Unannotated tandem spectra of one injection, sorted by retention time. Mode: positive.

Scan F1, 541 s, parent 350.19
332.177	100
333.078	15
220.162	15
306.201	10
314.166	7
304.218	7
331.216	5
288.177	5

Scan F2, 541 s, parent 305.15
287.075	100
269.189	12
286.229	7
288.112	5

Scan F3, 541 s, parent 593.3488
575.131	100
576.157	37
557.163	21
374.365	19
376.138	19
532.329	18
549.184	17
533.458	12
574.169	10
377.243	9
584.572	9
531.377	9
234.135	8
407.411	7
558.183	7
583.679	7
375.275	7
550.280	6

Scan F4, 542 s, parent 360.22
342.110	100
343.123	38
314.243	32
316.214	24
341.323	12
298.330	12
324.192	12
188.120	12
300.205	10
286.277	10
317.260	9
325.003	6
216.216	6
315.124	6
328.161	5
332.250	5
229.252	5
296.341	4

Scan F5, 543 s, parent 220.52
203.078	100
201.982	42
160.088	19
193.135	14
191.988	11
177.071	11
174.132	10
175.087	8
177.953	8
161.031	7
178.968	6
203.976	5
176.002	5

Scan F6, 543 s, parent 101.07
59.926	100
82.978	21
72.965	9
74.074	7

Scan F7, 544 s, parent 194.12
175.965	100
148.012	35
166.027	9

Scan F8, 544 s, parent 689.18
671.128	100
670.255	51
652.166	23
672.302	17
645.235	14
653.035	11
586.747	11
627.307	9
644.149	7
662.279	6
643.211	6
586.196	6
207.048	6
572.170	5
629.672	4
306.341	4

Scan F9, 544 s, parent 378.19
360.160	100
361.130	24
359.259	14
334.193	13
332.129	8
333.107	6
316.223	5
290.274	5

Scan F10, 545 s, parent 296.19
278.070	100
236.129	42
279.084	26
250.124	16
252.118	11
249.100	10
260.085	10
251.075	9
261.139	8
264.079	7
277.113	6
234.146	5
232.139	4

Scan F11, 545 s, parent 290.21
272.094	100
290.212	70
216.151	50
272.933	19
246.114	13
244.170	10
230.200	8
254.161	5
262.087	5

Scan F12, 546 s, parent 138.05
96.067	100
109.905	42
121.089	35
96.906	25
109.049	11
68.037	5

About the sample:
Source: Spheciospongia vesparium
Acquired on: 7T LTQ FT Ultra, Thermo Fisher Scientific
Sample: setting: near-shore hard bottom reef; method: reverse phase LC, positive ESI, FT-ICR; treatment: inhalant reef water; material: seawater dissolved organic matter extract
Dataset: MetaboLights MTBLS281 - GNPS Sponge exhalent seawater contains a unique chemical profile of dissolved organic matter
